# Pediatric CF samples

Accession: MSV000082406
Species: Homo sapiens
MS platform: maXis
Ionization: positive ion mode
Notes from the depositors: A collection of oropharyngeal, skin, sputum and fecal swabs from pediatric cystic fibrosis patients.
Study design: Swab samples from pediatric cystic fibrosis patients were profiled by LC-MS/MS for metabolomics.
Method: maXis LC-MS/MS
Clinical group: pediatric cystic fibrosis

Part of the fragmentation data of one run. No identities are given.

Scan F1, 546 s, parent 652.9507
87.0425:21 118.0983:12 133.1068:13 159.1360:14 171.0747:16 175.1378:17 189.1159:12 204.1280:15 230.1445:13 233.1687:13 261.1116:18 277.1729:13 319.2114:29 337.1039:999 338.1050:226 339.1079:27 365.1360:19 395.0893:12 445.3328:13 465.3391:21 467.8400:14 521.2839:12 649.3188:36 649.4146:13 650.3393:19 650.5239:13 651.3348:131 651.4493:25

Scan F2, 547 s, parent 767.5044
111.0810:75 146.9790:87 155.1060:68 163.0725:68 184.0699:115 197.1921:84 225.1840:82 271.2722:73 317.2089:73 337.1044:329 338.1028:113 365.1305:90 367.1392:95 416.2425:70 437.3457:70 451.3319:104 457.2944:83 465.3302:78 485.3612:75 535.3527:75 621.2642:76 709.3629:82 763.5518:89 764.5189:79 764.5775:87 765.3977:73 765.5080:100 767.5078:999

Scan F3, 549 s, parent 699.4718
115.0757:497 117.0905:999 118.0933:268 157.1201:465 175.1319:471 176.1360:433 186.1239:278 231.1569:251 233.1738:857 244.1611:315 337.1039:627 339.2854:391 351.0708:266 367.0623:704 367.2690:230 369.0726:345 423.1220:575 425.3132:304 447.2919:313 505.3476:448 506.3307:226 553.2715:251 563.3800:250 572.3956:229 622.4274:238 679.4572:783 697.4655:260 699.4703:992

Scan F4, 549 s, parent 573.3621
81.0687:38 95.0484:38 107.0799:42 161.0569:53 165.0197:96 167.0318:65 181.1175:40 183.0259:219 191.1393:39 201.1635:42 211.0277:134 212.0301:44 229.1956:39 239.0176:197 243.0123:52 256.1784:38 257.0289:999 257.2284:42 258.0311:67 261.1034:125 299.0609:44 309.2784:46 313.2363:38 313.2806:54 331.0996:39 337.1029:110 537.4465:46 571.4001:107

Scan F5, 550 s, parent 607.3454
125.0232:130 142.0549:83 145.0982:94 153.0174:220 197.0095:69 209.0781:300 234.1915:70 270.0323:86 282.0947:75 299.0694:87 299.1072:82 309.1335:201 312.1434:80 325.1926:72 327.2276:78 365.1346:116 379.2091:120 401.3488:79 411.2002:128 441.1344:102 451.1967:85 497.1999:236 551.2791:150 553.2641:491 554.2515:81 566.3854:69 605.4041:70 607.3437:999

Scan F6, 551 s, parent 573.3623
81.1151:29 139.0361:34 153.0175:29 165.0179:193 167.0332:115 169.0365:30 171.0273:287 183.0292:185 193.0110:39 193.0390:31 211.0212:125 212.0241:51 221.0041:37 225.0738:37 227.0958:36 229.0295:51 233.1171:35 239.0172:407 240.0185:69 243.0127:44 257.0282:999 257.0945:32 258.0321:113 275.0367:53 337.1041:82 357.2613:30 365.1339:120 571.3702:40

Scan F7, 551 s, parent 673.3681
101.0580:30 133.0848:39 149.0569:32 149.1296:23 163.0749:30 175.1350:47 209.1116:19 291.2043:24 293.0258:51 351.1345:26 361.2270:20 365.1321:27 379.2132:22 407.2021:537 408.2090:141 409.2154:30 438.3171:26 487.1719:45 499.2302:46 543.2358:37 561.2545:22 599.2909:26 617.3027:104 642.4069:19 657.4631:20 671.3642:40 671.4755:58 673.3672:999

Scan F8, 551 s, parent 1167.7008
175.1058:61 265.1612:51 341.2121:46 368.2047:51 381.2059:48 385.2297:46 489.3664:48 535.3098:49 581.3461:63 592.3770:51 593.3235:109 595.2602:52 595.3469:999 596.3449:206 596.4319:49 597.3626:76 607.3394:95 609.3605:94 637.8317:63 645.4407:45 651.3293:53 673.3794:50 724.4059:45 810.6379:54 847.5076:50 978.9923:57 1040.9730:65 1166.0613:53

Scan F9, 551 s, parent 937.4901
97.1005:45 127.1085:42 177.1271:87 202.1658:50 281.2942:50 283.2620:44 289.1731:57 337.1072:56 347.2035:67 350.2984:58 365.1368:96 365.2630:46 391.2209:43 499.3749:43 524.3178:52 560.3748:46 595.3418:999 596.3504:415 597.3533:58 621.3876:47 627.3359:48 727.4121:53 879.5870:44 929.5643:43 933.6896:76 934.5957:60 935.5920:70 937.4916:140

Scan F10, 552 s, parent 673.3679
180.1456:25 191.1116:25 195.0650:26 205.0596:26 251.1233:81 252.1305:26 279.1203:106 287.1319:24 305.0652:110 333.1334:26 351.1358:27 353.1985:34 361.1230:31 361.2411:37 365.1337:29 379.1355:83 407.2026:472 408.2022:86 408.3040:25 420.3261:26 487.1701:35 543.2318:93 599.2909:62 600.2979:30 617.3144:57 670.4152:30 671.4802:53 673.3666:999

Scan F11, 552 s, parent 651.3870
87.0447:57 127.0802:38 129.0149:42 171.0890:40 207.0042:189 211.0940:42 221.1156:44 232.9833:154 233.9930:44 250.9949:146 261.9851:41 263.0717:40 278.9893:999 279.9917:128 281.0739:50 297.0003:299 298.0020:38 335.0514:265 337.1038:964 338.1054:247 338.1489:48 353.0609:128 391.1188:39 409.1227:131 465.1895:95 648.4365:83 649.3630:52 649.4487:61

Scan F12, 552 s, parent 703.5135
115.0741:89 117.0918:177 157.1228:93 175.1325:239 184.0752:106 233.1753:157 244.1609:74 291.2155:79 339.2933:150 351.0711:108 365.1334:287 369.0823:98 377.3312:69 389.2519:97 425.1500:117 447.2881:74 522.4517:65 540.4600:679 541.4661:199 542.4409:999 543.4460:343 544.4493:77 563.3884:68 687.4780:86 700.4482:62 701.4305:157 701.5134:88 703.5177:211

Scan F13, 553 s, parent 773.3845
134.0893:67 149.1302:67 184.0732:271 185.0736:91 191.1800:62 227.1284:60 243.1328:70 271.2464:60 291.1974:86 312.2468:85 327.1976:87 337.0995:99 403.2948:65 431.1016:112 449.1925:59 487.1716:236 499.2453:65 505.3268:91 576.5050:154 589.1849:69 632.4326:75 643.2506:82 671.3177:96 699.3071:90 769.5689:108 770.5558:59 770.6059:68 773.3851:999

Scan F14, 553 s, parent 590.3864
162.9997:52 165.0159:89 183.0280:135 190.9980:228 192.0043:55 199.1324:53 209.0079:815 210.0116:70 211.0235:140 227.0175:103 237.0018:694 238.0059:58 239.0174:126 255.0127:736 257.0288:999 258.0331:202 265.0691:147 266.0738:57 275.0331:70 283.0831:77 311.0786:128 313.0943:75 463.1897:114 481.2007:100 493.2819:58 520.2572:55 537.2638:239 538.2693:75

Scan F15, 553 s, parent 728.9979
117.0895:284 157.1221:106 158.1268:100 175.1327:325 184.0673:132 186.1248:368 206.1384:131 233.1736:259 244.1681:218 273.1895:143 313.1966:114 331.2119:145 337.1005:118 365.1385:116 371.2233:110 389.2461:238 429.2810:123 447.2894:240 505.3247:205 506.3353:134 545.3610:93 563.3803:292 679.4556:135 726.4739:402 726.5355:239 726.5854:143 727.4832:222 729.0001:999

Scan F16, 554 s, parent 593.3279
117.0921:61 139.1136:75 154.1199:61 157.1203:92 165.0190:61 185.0453:61 189.1604:51 190.9987:51 199.1325:195 211.0169:76 211.0449:111 239.0246:51 255.0130:69 257.0251:812 258.0316:119 314.0931:80 355.2817:73 463.1859:64 465.2123:59 481.2079:178 493.2841:59 537.2604:359 538.2760:74 539.2797:144 590.4782:54 591.3346:95 591.4196:121 593.3277:999

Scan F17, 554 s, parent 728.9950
117.0888:174 175.1321:124 186.1248:251 215.1441:77 233.1709:297 234.1776:90 244.1629:105 273.1838:143 291.2162:204 313.1976:71 331.2110:133 389.2510:274 447.2887:307 487.3122:70 505.3314:334 506.3391:69 563.3777:109 564.3665:73 619.4026:68 621.4197:133 622.4156:106 679.4587:95 726.0100:101 726.4747:185 726.5755:81 727.4283:78 727.4790:96 728.9958:999

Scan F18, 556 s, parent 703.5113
115.0742:197 117.0914:751 175.1326:200 184.0743:249 186.1230:273 195.1281:182 233.1703:380 271.2048:190 291.2176:161 337.2679:302 339.2904:215 365.1375:413 377.3267:185 389.2480:271 447.2932:251 505.3346:270 540.4614:999 541.4677:219 542.4457:273 543.4379:161 563.3774:200 621.4166:229 679.4525:185 688.4936:223 700.4621:168 701.4446:470 701.5186:273 703.5103:359

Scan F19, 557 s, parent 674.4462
109.0737:112 133.0882:187 223.0516:136 250.0723:156 277.0696:422 279.1176:338 281.0276:128 293.0699:167 295.0800:311 305.0661:999 306.0676:192 323.0731:640 324.0772:268 333.1343:244 352.1454:179 361.1205:169 365.1345:184 379.1412:607 380.1388:125 397.1459:150 407.2051:314 408.2066:122 429.2365:125 435.1991:319 509.2734:123 512.4378:126 543.2392:119 671.4545:276

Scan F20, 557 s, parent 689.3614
95.0866:74 117.0879:71 141.0192:69 162.9262:66 169.0125:92 197.0067:161 215.0136:70 229.1837:63 233.0849:73 233.1129:65 256.1414:63 261.1082:77 345.2165:62 367.2675:95 441.2130:69 479.2636:265 480.2660:111 497.2679:348 498.2882:135 559.2426:73 633.2971:184 685.4496:125 685.5433:68 686.4408:110 686.4779:125 687.4246:504 687.5020:267 689.3667:999

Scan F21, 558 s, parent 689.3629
85.1000:54 175.1427:107 197.0101:128 215.0179:225 233.0929:59 235.0380:77 241.1149:57 253.0706:75 290.0884:77 309.1071:57 325.2046:54 367.1310:62 389.2360:62 395.2052:71 423.1999:135 441.1995:69 479.2563:545 480.2641:184 481.2595:77 497.2692:245 498.2704:143 503.1749:83 633.2943:57 634.2858:67 685.4476:63 687.4185:353 687.4935:163 689.3625:999

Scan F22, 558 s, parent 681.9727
161.1195:73 166.1291:56 175.1342:80 187.0253:51 197.0099:75 203.1295:64 215.0156:92 227.1290:50 233.1702:129 271.0800:136 272.0906:68 289.0846:93 291.2151:66 327.1978:63 337.1039:304 338.1075:98 345.1516:117 346.1593:58 365.1336:738 366.1330:138 401.2132:290 402.2248:58 475.2851:54 617.4589:53 662.6022:78 679.4033:999 679.5139:122 680.4044:476

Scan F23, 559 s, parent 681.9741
117.0875:160 133.0848:116 145.0866:171 157.1210:112 177.1095:114 187.0220:104 203.1278:183 229.1455:162 233.1721:143 261.1785:101 271.0833:294 281.1432:121 289.1010:101 299.1411:106 309.2811:115 337.1044:555 338.1034:145 345.1549:207 365.1379:999 366.1437:195 397.2206:102 397.3817:102 401.2182:400 402.2144:121 457.2782:182 679.3973:818 679.4506:189 680.3996:534

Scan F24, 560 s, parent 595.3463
127.1093:29 133.0990:26 135.1190:29 137.0997:29 137.1378:33 169.0908:29 175.1128:25 177.1604:24 188.1238:33 199.1346:51 235.2354:23 251.1225:44 257.0254:58 258.0425:35 259.0260:48 261.1584:30 269.1574:25 309.2792:186 310.2778:58 443.3317:40 465.2014:51 483.2226:29 539.2817:200 592.4244:24 593.3226:34 593.3932:27 593.4999:29 595.3462:999

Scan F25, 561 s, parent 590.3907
89.0587:50 97.0655:49 111.0798:57 143.0865:46 155.1039:61 157.0986:53 164.9288:48 183.0303:83 199.1331:104 200.1337:50 201.1616:47 203.1421:59 211.0216:124 218.0883:46 223.0927:56 239.0213:280 257.0290:999 258.0296:222 309.2768:160 310.2832:82 313.0916:91 313.2487:51 331.0802:64 338.1079:59 397.3189:46 521.3368:60 587.4192:52 588.4540:66

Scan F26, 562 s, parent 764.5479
124.0752:80 133.0817:198 141.0919:79 155.0713:119 166.0951:77 172.0957:136 181.1252:81 184.0744:593 185.0778:281 189.0364:81 190.1084:121 252.1691:103 283.2596:330 337.0990:173 337.1951:106 338.1044:86 365.1334:162 460.3252:100 566.4904:205 567.4864:98 584.4888:999 585.4942:437 586.5018:167 602.4914:107 746.5198:84 761.5807:257 762.4133:87 762.5167:83

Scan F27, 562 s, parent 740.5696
98.9800:93 107.0834:125 131.0698:82 133.0871:122 149.0583:122 175.0919:126 177.1099:131 184.0746:196 197.1606:93 213.1543:102 227.1997:88 232.2064:122 241.1812:91 243.2150:251 260.2338:338 261.2374:136 275.2346:85 300.2899:90 311.2917:999 352.9284:82 396.3467:124 397.3774:100 510.3966:149 542.4905:159 543.5082:95 544.5125:119 560.5013:130 586.4041:121

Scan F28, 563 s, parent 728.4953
115.0766:239 117.0910:111 133.0979:134 164.9167:109 175.1290:150 184.0729:193 197.1169:211 214.1480:121 227.1286:121 233.1756:206 321.2377:119 337.2711:261 385.2236:108 585.4124:306 621.4193:140 677.4421:137 679.4561:113 706.4794:108 714.5262:118 724.5041:180 725.0595:133 725.4774:255 725.5590:342 726.0184:231 726.3995:159 726.5051:113 726.5883:152 728.4919:999

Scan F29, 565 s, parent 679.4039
115.0777:88 117.0923:54 175.1342:67 187.1194:56 227.1307:66 260.2271:59 275.0558:56 277.2137:56 293.2078:85 312.2039:56 321.0615:90 337.1035:181 354.2657:60 365.1356:443 366.1400:106 367.2429:56 380.2321:57 399.1996:55 464.3471:58 491.3372:74 621.3844:66 622.3155:60 623.3466:59 633.4332:55 662.5955:63 677.3854:507 677.4579:59 679.4005:999

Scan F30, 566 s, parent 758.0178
115.0744:100 157.1180:215 175.1308:231 184.0727:999 186.1200:281 206.1343:98 215.1441:165 233.1749:102 273.1865:104 389.2506:195 391.2521:105 429.2734:93 445.2292:182 447.2937:273 448.2900:95 505.3269:134 560.5021:250 561.5046:162 563.3854:151 576.4852:113 577.4975:95 679.4716:183 680.4601:95 737.4899:94 755.4220:172 755.5468:313 756.4293:187 758.0197:638

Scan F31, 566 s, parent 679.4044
93.0662:66 101.0584:67 109.1055:71 164.0835:54 184.0702:83 199.1358:111 235.0877:74 243.2099:55 269.1932:68 282.0714:62 294.2014:54 321.0969:63 327.2404:60 337.1051:178 365.1356:696 366.1400:143 481.3658:63 520.2749:62 568.3268:58 623.3351:62 633.5056:66 637.2859:56 658.4222:60 659.4974:59 662.6047:66 677.3746:265 677.4639:110 679.4037:999

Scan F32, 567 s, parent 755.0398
115.0789:174 117.0904:723 157.1217:421 173.1196:136 175.1326:946 176.1334:150 186.1234:234 215.1472:562 233.1759:999 244.1682:186 273.1870:374 291.2185:246 331.2178:164 349.2546:431 389.2540:391 390.2585:154 407.2979:227 447.2947:333 465.3419:223 505.3316:228 506.3320:163 563.3772:307 621.4301:186 679.4573:270 722.5649:155 747.0128:162 753.4872:237 755.0356:233

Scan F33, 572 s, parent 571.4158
95.0774:35 106.0743:44 108.0909:35 128.1050:32 167.0781:45 175.0992:36 179.1390:35 195.1658:28 198.1071:29 217.1070:33 217.1522:43 220.1416:45 233.2587:33 268.3104:37 283.2362:28 287.1637:31 295.2158:30 313.3072:37 331.2692:41 360.1398:31 373.2644:33 383.3317:31 402.2899:32 453.3484:43 555.4004:28 568.4857:29 569.4349:120 571.4163:999

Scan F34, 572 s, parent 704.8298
115.0761:448 117.0894:471 133.0880:340 175.1326:354 184.0707:315 233.1727:999 249.0044:317 255.1597:460 291.2123:389 295.0065:598 313.0170:624 313.1993:332 339.2841:710 365.1321:819 369.0809:582 371.0910:401 388.7630:307 425.1492:307 425.3122:315 426.1457:565 438.2877:522 447.2877:602 481.2077:524 505.3312:444 563.3721:389 621.4066:348 702.4468:330 702.5195:305

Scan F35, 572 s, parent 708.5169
81.0743:137 115.0746:224 117.0964:116 157.1223:136 159.1345:222 184.0720:133 203.1022:125 203.1218:201 229.1430:113 233.1742:197 273.2019:163 319.2980:161 321.3287:114 363.0261:112 365.1338:999 379.2697:120 380.2492:148 430.1638:107 451.2163:127 573.1512:123 705.3964:443 705.4712:132 705.9241:136 706.1571:198 706.3770:371 706.4729:366 706.8121:435 708.5275:143

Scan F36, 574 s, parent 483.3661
95.0478:104 105.0810:68 109.1012:70 131.0931:61 133.1040:63 151.1144:51 167.0702:114 194.0864:59 212.1908:71 261.2676:63 299.0493:53 313.2945:51 350.2168:47 353.2626:53 354.1938:93 360.2245:51 396.3283:53 480.3493:55 480.4668:61 481.2694:51 481.3310:139 481.3742:169 483.3628:999

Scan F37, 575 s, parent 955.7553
95.0834:75 133.0869:74 137.1313:78 163.1829:76 211.1501:104 213.1135:118 281.1366:86 293.2072:139 307.2632:76 309.2239:77 316.1956:97 352.7467:72 361.2315:72 366.1333:73 417.3265:81 515.3600:104 555.7578:73 601.5088:106 613.6474:114 618.4444:76 637.4536:74 657.4976:72 693.3235:72 951.7006:111 952.7065:98 953.4972:108 953.5546:106 955.7509:999

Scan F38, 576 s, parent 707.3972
99.0834:22 113.0603:36 184.0694:27 221.1414:24 295.0044:37 296.0132:27 313.0135:28 321.2422:24 333.0375:51 334.0407:24 365.1375:163 366.1361:32 389.2514:28 393.3055:25 397.2746:24 448.2949:35 505.3171:24 577.2610:54 595.2664:32 633.3307:30 651.3354:135 652.3441:41 703.5251:38 704.5413:23 705.3751:54 705.4779:40 705.5243:55 707.3972:999

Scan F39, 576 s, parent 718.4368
101.0611:397 163.0793:348 184.0799:500 193.0138:357 237.0038:380 239.0217:759 239.0894:827 255.0137:697 264.9960:653 283.0082:470 291.2350:611 301.0191:290 310.9973:329 311.0810:472 321.0651:378 325.2000:300 339.0720:603 339.1432:418 367.1316:487 395.1367:478 423.1967:999 424.2018:302 425.2067:304 437.2166:353 497.2704:516 525.2637:586 531.3675:336 593.2848:300

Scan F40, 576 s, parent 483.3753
123.1073:40 133.0566:29 139.1306:26 151.0725:43 151.1140:77 163.0777:36 188.1434:35 259.1621:28 311.1881:29 397.2956:35 448.3301:42 463.3284:28 480.3402:31 480.3648:44 481.3730:155 483.3780:999

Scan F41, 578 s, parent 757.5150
117.0919:224 175.1310:182 184.0734:929 186.1237:202 215.1643:119 243.2064:151 289.1945:117 302.2071:148 365.1295:167 389.2573:139 445.2741:182 449.3101:122 542.5015:122 546.3798:126 558.4938:138 559.4833:164 560.4929:142 561.5070:206 576.4951:367 577.4974:122 739.5436:160 753.5342:123 754.0324:150 754.5081:133 754.5508:349 755.5008:156 755.5617:999 757.5119:702

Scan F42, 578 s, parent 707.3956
224.0262:11 249.0014:9 269.0278:9 287.0327:11 295.0119:21 297.0202:32 305.0410:14 314.0219:16 315.0277:41 316.0366:9 333.0349:39 365.1317:32 371.0965:9 372.0959:9 475.1884:15 477.2008:9 505.2709:12 521.2025:14 577.2571:45 578.2712:14 579.2676:9 595.2674:25 605.3265:9 633.3215:16 651.3332:126 652.3375:41 653.3487:23 707.3949:999

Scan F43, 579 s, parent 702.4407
175.1347:69 177.0174:49 205.0096:48 223.0230:193 225.0391:54 249.0014:304 267.0135:207 277.0003:71 295.0071:999 296.0118:112 297.0220:342 313.0177:722 314.0249:106 315.0304:343 323.0781:137 333.0346:119 351.0739:41 369.0805:235 370.0807:71 371.0955:107 379.1360:61 425.1424:135 426.1503:52 427.1561:48 447.2898:48 509.2724:70 621.4111:42 702.4404:61

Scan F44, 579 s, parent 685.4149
137.1283:72 157.1202:66 177.0173:75 205.0132:141 221.0103:83 223.0236:124 225.0405:222 226.0441:70 241.0361:69 248.9990:306 251.0175:127 267.0086:153 277.0019:110 285.0172:94 295.0099:510 297.0199:999 297.2408:68 313.0213:376 315.0319:919 316.0419:79 333.0457:74 353.0990:81 369.0731:114 371.0940:253 441.3753:72 682.5502:101 683.4539:69 685.4179:73

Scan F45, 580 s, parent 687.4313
179.0348:78 207.0262:44 211.0218:63 221.0031:66 223.0220:96 225.0417:157 229.0301:67 249.0039:135 251.0177:130 261.1107:67 267.0118:137 269.0259:118 279.0203:71 282.2884:61 287.0380:61 295.0072:194 297.0227:999 298.0264:164 299.0323:80 301.0178:131 313.0162:161 314.0184:60 315.0332:842 316.0404:95 371.0974:208 415.2289:49 427.1701:56 687.4246:85

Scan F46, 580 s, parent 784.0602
117.0906:577 157.1212:346 158.1267:156 159.1368:156 175.1311:958 184.0761:428 186.1243:226 215.1470:454 233.1721:999 244.1660:322 251.1838:162 273.1863:402 291.2149:498 349.2569:362 367.2706:189 389.2635:208 407.3086:326 447.2920:587 483.3902:174 505.3302:384 563.3763:168 621.4131:166 679.4704:275 737.4982:206 780.5522:157 781.5796:376 782.5044:417 784.0521:360

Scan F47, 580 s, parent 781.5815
115.0760:323 117.0905:455 157.1218:236 159.1388:161 175.1321:591 184.0730:310 186.1258:195 213.1723:185 215.1445:332 215.1646:203 233.1742:999 244.1627:180 262.1981:162 270.7060:157 291.2140:414 328.7671:173 331.2238:237 337.1013:159 349.2601:272 389.2468:207 407.2992:361 425.3056:313 447.2841:251 465.3625:183 621.4169:283 709.4188:169 779.4562:636 779.5526:246

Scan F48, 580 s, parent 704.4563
117.0927:64 175.1334:43 223.0222:120 225.0394:190 249.0016:116 251.0168:80 267.0142:128 269.0282:74 295.0073:309 296.0096:87 297.0232:879 298.0292:130 313.0175:276 315.0336:999 316.0374:114 323.0737:56 333.0397:108 339.2836:53 353.0864:55 365.1340:67 369.0784:98 371.0945:297 379.1406:66 427.1568:138 563.3757:48 651.3383:121 701.4553:76 702.4512:48

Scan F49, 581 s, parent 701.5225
117.0904:104 175.1354:72 223.0195:72 233.1755:95 295.0071:189 297.0245:495 313.0158:316 314.0208:77 315.0327:999 339.2878:74 353.0914:146 369.0810:255 370.0850:98 371.0950:848 372.1024:110 379.1341:78 425.1405:492 426.1474:109 427.1589:893 428.1628:123 481.2055:308 483.2216:385 509.2706:209 510.2725:73 537.2676:110 557.2875:102 611.3365:150 613.3558:462

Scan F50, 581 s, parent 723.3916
95.0866:7 121.1004:7 149.0601:8 184.0765:10 238.9973:8 283.2671:7 333.0351:20 337.1021:17 338.1060:11 389.1016:15 398.2261:12 465.2080:10 501.2103:9 555.2017:9 593.2515:9 599.4275:16 611.2627:52 612.2765:16 631.3515:8 667.3343:139 668.3331:54 669.3307:14 670.3383:7 719.4634:8 721.4153:40 721.5100:25 721.6009:8 723.3918:999

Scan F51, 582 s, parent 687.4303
179.0337:52 189.1095:39 205.0324:39 207.0291:70 211.0197:43 221.0046:47 223.0233:107 225.0374:183 249.0007:93 251.0119:55 251.0241:63 269.0311:65 283.0086:44 297.0244:850 298.0255:128 313.0140:41 314.9920:34 315.0340:999 316.0327:67 323.0742:32 333.0466:33 339.2857:33 357.0755:54 371.0951:101 372.1084:41 685.4782:84 685.5161:50 687.4226:50
